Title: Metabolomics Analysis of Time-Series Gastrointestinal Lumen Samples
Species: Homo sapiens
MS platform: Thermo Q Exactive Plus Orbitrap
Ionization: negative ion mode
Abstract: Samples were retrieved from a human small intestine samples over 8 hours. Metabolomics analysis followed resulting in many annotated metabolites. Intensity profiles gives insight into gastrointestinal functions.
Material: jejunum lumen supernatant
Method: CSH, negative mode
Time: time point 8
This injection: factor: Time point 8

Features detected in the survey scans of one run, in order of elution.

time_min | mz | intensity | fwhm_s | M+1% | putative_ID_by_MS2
2.33 | 254.113 | 1.8e6 | 3 | - |
2.33 | 514.489 | 1.5e6 | 3 | - |
2.34 | 301.237 | 5.4e6 | 4 | - | C17H33O4-
2.34 | 259.254 | 4.0e6 | 4 | - |
2.34 | 321.240 | 2.6e6 | 5 | - |
2.34 | 291.208 | 2.5e6 | 3 | - |
2.34 | 256.357 | 2.0e6 | 3 | - |
2.34 | 315.253 | 1.8e6 | 3 | - |
2.34 | 399.218 | 1.6e6 | 2 | - |
2.34 | 255.232 | 4.4e9 | 4 | 17 |
2.34 | 511.471 | 1.7e8 | 3 | 34 | C32H63O4-
2.34 | 337.235 | 2.4e7 | 5 | 20 |
2.34 | 533.453 | 1.6e7 | 4 | 30 | C32H62NaO4-
2.34 | 587.505 | 5.2e6 | 2 | 33 |
2.34 | 440.281 | 2.1e6 | 3 | - |
2.34 | 615.456 | 2.1e6 | 4 | - |
2.34 | 127.868 | 1.8e6 | 2 | - |
2.36 | 351.219 | 2.3e7 | 5 | - |
2.36 | 256.314 | 2.2e6 | 4 | - |
2.38 | 597.508 | 4.8e6 | 3 | 49 |
2.38 | 377.245 | 2.4e6 | 3 | - |
2.38 | 305.247 | 1.4e6 | 3 | - |
2.39 | 401.289 | 8.1e6 | 3 | 26 |
2.39 | 353.215 | 7.9e6 | 7 | - |
2.39 | 355.211 | 1.8e6 | 3 | - |
2.39 | 212.130 | 1.4e6 | 7 | - |
2.44 | 212.064 | 2.1e6 | 8 | - |
2.45 | 172.956 | 3.4e6 | 6 | - |
2.45 | 154.946 | 2.4e6 | 7 | - |
2.49 | 141.015 | 4.1e6 | 10 | - |
2.49 | 217.002 | 1.4e6 | 9 | - |
2.50 | 375.274 | 3.3e6 | 2 | 23 |
2.51 | 389.289 | 2.5e7 | 3 | 23 |
2.51 | 379.231 | 6.4e6 | 4 | 25 |
2.51 | 212.130 | 1.4e6 | 2 | - |
2.52 | 363.250 | 2.1e7 | 8 | 27 |
2.52 | 611.523 | 1.6e7 | 2 | 39 |
2.52 | 367.242 | 4.5e6 | 3 | - |
2.52 | 349.235 | 2.6e6 | 3 | - |
2.53 | 317.224 | 5.6e6 | 2 | - |
2.53 | 319.221 | 2.0e6 | 2 | - |
2.53 | 279.951 | 5.6e6 | 3 | - |
2.53 | 464.313 | 2.0e6 | 2 | - |
2.54 | 613.521 | 6.8e6 | 6 | 40 |
2.54 | 425.234 | 3.1e6 | 2 | - |
2.54 | 141.127 | 3.0e6 | 4 | - |
2.54 | 466.297 | 2.7e6 | 5 | - |
2.55 | 282.242 | 3.9e7 | 4 | - |
2.55 | 282.237 | 3.3e7 | 3 | - |
2.55 | 212.068 | 4.4e6 | 3 | - |
2.55 | 282.339 | 1.1e7 | 4 | - |
2.56 | 327.253 | 6.5e6 | 6 | - | C19H35O4-
2.56 | 563.502 | 6.1e8 | 4 | 41 | C36H67O4-
2.56 | 563.263 | 1.7e6 | 3 | - |
2.57 | 281.247 | 9.5e9 | 5 | 20 |
2.57 | 564.479 | 2.0e6 | 4 | - |
2.57 | 141.129 | 1.7e6 | 4 | - |
2.58 | 377.235 | 2.3e7 | 7 | 27 |
2.58 | 282.550 | 1.1e7 | 2 | - |
2.58 | 279.954 | 1.1e7 | 1 | - |
2.58 | 140.875 | 6.4e6 | 4 | - |
2.58 | 566.512 | 1.0e7 | 4 | - |
2.58 | 304.211 | 6.2e6 | 3 | - |
2.59 | 585.484 | 2.5e7 | 6 | 36 | C36H66NaO4-
2.59 | 140.879 | 4.5e6 | 5 | - |
2.59 | 614.523 | 3.2e6 | 2 | - |
2.59 | 282.556 | 1.5e6 | 2 | - |
2.61 | 349.234 | 3.1e6 | 4 | - |
2.61 | 339.231 | 2.5e6 | 2 | - |
2.62 | 212.019 | 1.4e6 | 2 | - |
2.63 | 379.230 | 7.1e6 | 6 | - |
2.63 | 381.226 | 1.9e6 | 3 | - |
2.64 | 611.524 | 3.6e6 | 3 | 41 |
2.65 | 255.232 | 7.3e6 | 15 | 16 |
2.65 | 365.245 | 2.5e6 | 3 | - |
2.65 | 367.242 | 2.2e6 | 3 | - |
2.65 | 212.064 | 1.6e6 | 3 | - |
2.65 | 212.062 | 1.5e6 | 5 | - |
2.65 | 655.419 | 1.4e6 | 3 | 38 |
2.66 | 389.289 | 2.5e7 | 3 | 24 |
2.66 | 375.274 | 2.3e6 | 3 | 26 |
2.66 | 212.086 | 1.6e6 | 4 | - |
2.66 | 212.016 | 1.5e6 | 5 | - |
2.66 | 269.248 | 1.6e6 | 3 | - |
2.69 | 391.261 | 7.2e7 | 6 | 22 |
2.69 | 217.002 | 1.8e6 | 35 | - |
2.70 | 637.539 | 4.3e7 | 3 | 42 |
2.70 | 398.289 | 1.3e7 | 4 | 26 |
2.71 | 415.305 | 2.2e9 | 4 | 26 |
2.71 | 401.289 | 1.4e8 | 5 | 25 |
2.71 | 719.562 | 1.1e7 | 2 | 46 |
2.71 | 394.261 | 5.2e6 | 6 | - |
2.71 | 718.565 | 2.7e6 | 2 | - |
2.71 | 1075.853 | 1.5e6 | 2 | - |
2.71 | 711.576 | 2.3e6 | 2 | - |
2.72 | 303.232 | 1.7e6 | 4 | - |
2.77 | 212.131 | 1.4e6 | 12 | - |
2.78 | 465.302 | 1.4e7 | 3 | 29 |
2.79 | 367.242 | 2.1e6 | 3 | 21 |
2.79 | 212.062 | 1.5e6 | 7 | - |
2.80 | 307.263 | 4.7e6 | 3 | 22 |
2.80 | 212.086 | 1.6e6 | 7 | - |
2.82 | 391.261 | 8.1e7 | 5 | 22 |
2.82 | 637.539 | 1.0e7 | 4 | 35 | C39H73O6-
2.82 | 591.388 | 1.6e6 | 2 | 31 |
2.82 | 401.289 | 1.0e8 | 5 | 24 |
2.83 | 415.305 | 1.8e9 | 3 | 26 |
2.83 | 398.289 | 1.0e7 | 3 | 25 |
2.83 | 718.565 | 4.8e6 | 3 | - |
2.83 | 711.576 | 1.8e6 | 3 | - |
2.84 | 269.247 | 1.4e8 | 3 | 18 |
2.84 | 625.539 | 5.6e7 | 2 | 39 |
2.84 | 719.562 | 2.0e7 | 3 | 48 |
2.85 | 412.983 | 1.6e6 | 4 | - |
2.86 | 351.250 | 3.4e6 | 4 | 27 |
2.88 | 212.018 | 1.4e6 | 12 | - |
2.89 | 242.175 | 2.3e6 | 3 | - | C13H24NO3-
2.95 | 353.305 | 4.4e6 | 3 | 25 | C22H41O3-
2.95 | 379.261 | 3.5e6 | 3 | 20 |
2.95 | 212.017 | 1.4e6 | 2 | 11 |
2.95 | 403.305 | 9.5e6 | 3 | 27 |
2.95 | 389.290 | 1.4e6 | 3 | 22 |
3.01 | 212.131 | 1.5e6 | 17 | 11 |
3.02 | 295.263 | 4.3e7 | 4 | 21 |
3.02 | 242.175 | 3.1e6 | 2 | 16 | C13H24NO3-
3.02 | 157.122 | 1.9e6 | 2 | 11 |
3.03 | 639.555 | 1.4e6 | 2 | - |
3.04 | 403.305 | 2.4e8 | 3 | 24 |
3.04 | 389.289 | 3.0e7 | 3 | 23 |
3.04 | 379.260 | 2.0e7 | 3 | 21 |
3.04 | 269.248 | 4.4e6 | 3 | 15 |
3.05 | 141.015 | 5.8e6 | 50 | 5 |
3.05 | 377.270 | 2.0e6 | 5 | 26 | C23H37O4-
3.07 | 429.320 | 3.6e6 | 3 | 25 |
3.07 | 212.019 | 1.5e6 | 6 | - |
3.08 | 405.277 | 1.6e6 | 2 | 25 |
3.10 | 172.956 | 2.9e6 | 7 | - |
3.10 | 154.946 | 2.0e6 | 7 | - |
3.12 | 461.248 | 2.2e6 | 3 | 55 |
3.15 | 441.248 | 1.5e6 | 3 | 34 |
3.15 | 417.204 | 1.4e6 | 3 | 26 |
3.15 | 429.320 | 2.7e6 | 2 | 24 |
3.16 | 212.019 | 1.5e6 | 7 | - |
3.17 | 463.326 | 1.5e6 | 3 | - |
3.18 | 457.315 | 2.6e7 | 3 | 30 |
3.18 | 367.242 | 5.3e6 | 13 | 19 |
3.18 | 433.271 | 8.2e6 | 2 | 24 |
3.19 | 681.565 | 4.3e6 | 2 | 46 |
3.19 | 284.580 | 2.1e6 | 2 | - |
3.19 | 281.955 | 2.1e6 | 2 | - |
3.20 | 283.263 | 2.3e9 | 3 | 20 |
3.20 | 567.534 | 7.4e7 | 2 | 38 |
3.20 | 615.537 | 1.1e7 | 3 | 39 |
3.20 | 319.239 | 3.7e6 | 2 | - |
3.20 | 329.269 | 3.5e6 | 3 | 21 |
3.20 | 468.313 | 3.2e6 | 3 | 34 |
3.20 | 284.355 | 2.7e6 | 3 | - |
3.20 | 284.181 | 2.6e6 | 3 | - |
3.21 | 589.516 | 1.6e7 | 3 | 40 | C36H70NaO4-
3.22 | 365.266 | 2.9e7 | 4 | 22 |
3.22 | 379.251 | 1.9e7 | 4 | 22 |
3.22 | 351.250 | 3.7e6 | 4 | 24 |
3.22 | 671.519 | 1.9e6 | 3 | 28 |
3.22 | 639.555 | 1.6e6 | 3 | 29 |
3.22 | 421.298 | 1.4e6 | 2 | - |
3.22 | 641.570 | 2.6e6 | 2 | 50 |
3.22 | 447.269 | 1.6e6 | 2 | - |
3.24 | 417.321 | 8.6e6 | 2 | 24 |
3.24 | 393.276 | 3.2e6 | 2 | - |
3.24 | 403.305 | 1.8e6 | 3 | 27 |
3.24 | 391.287 | 1.1e7 | 42 | - |
3.27 | 212.016 | 1.6e6 | 17 | - |
3.28 | 409.257 | 1.4e6 | 3 | 23 |
3.29 | 309.279 | 4.9e8 | 3 | 22 |
3.29 | 405.266 | 1.1e7 | 3 | 28 |
3.29 | 619.565 | 9.3e6 | 2 | 46 |
3.29 | 641.550 | 6.6e6 | 3 | 46 |
3.29 | 392.289 | 2.8e6 | 13 | 16 |
3.29 | 377.266 | 2.3e6 | 2 | 24 |
3.29 | 355.284 | 1.4e6 | 3 | 29 |
3.29 | 443.336 | 3.3e6 | 3 | 32 |
3.29 | 667.586 | 1.4e6 | 2 | 43 | C41H79O6-
3.30 | 419.292 | 1.4e6 | 3 | 28 |
3.31 | 417.321 | 1.3e7 | 2 | 27 |
3.31 | 393.276 | 2.8e6 | 2 | 20 |
3.31 | 403.305 | 1.7e6 | 2 | 19 |
3.31 | 212.130 | 1.6e6 | 9 | 7 |
3.37 | 443.336 | 3.0e6 | 3 | 26 |
3.38 | 172.956 | 2.5e6 | 28 | - |
3.39 | 154.946 | 1.8e6 | 22 | - |
3.46 | 212.129 | 1.5e6 | 10 | - |
3.49 | 297.279 | 1.8e7 | 3 | 20 |
3.49 | 141.015 | 5.9e6 | 3 | - |
3.52 | 141.015 | 5.8e6 | 2 | - |
3.56 | 141.015 | 5.5e6 | 2 | - |
3.58 | 762.533 | 3.8e6 | 3 | 47 |
3.59 | 212.017 | 1.4e6 | 8 | 10 |
3.61 | 141.015 | 5.5e6 | 4 | - |
3.63 | 738.506 | 1.8e6 | 3 | 42 |
3.66 | 141.015 | 5.7e6 | 4 | - |
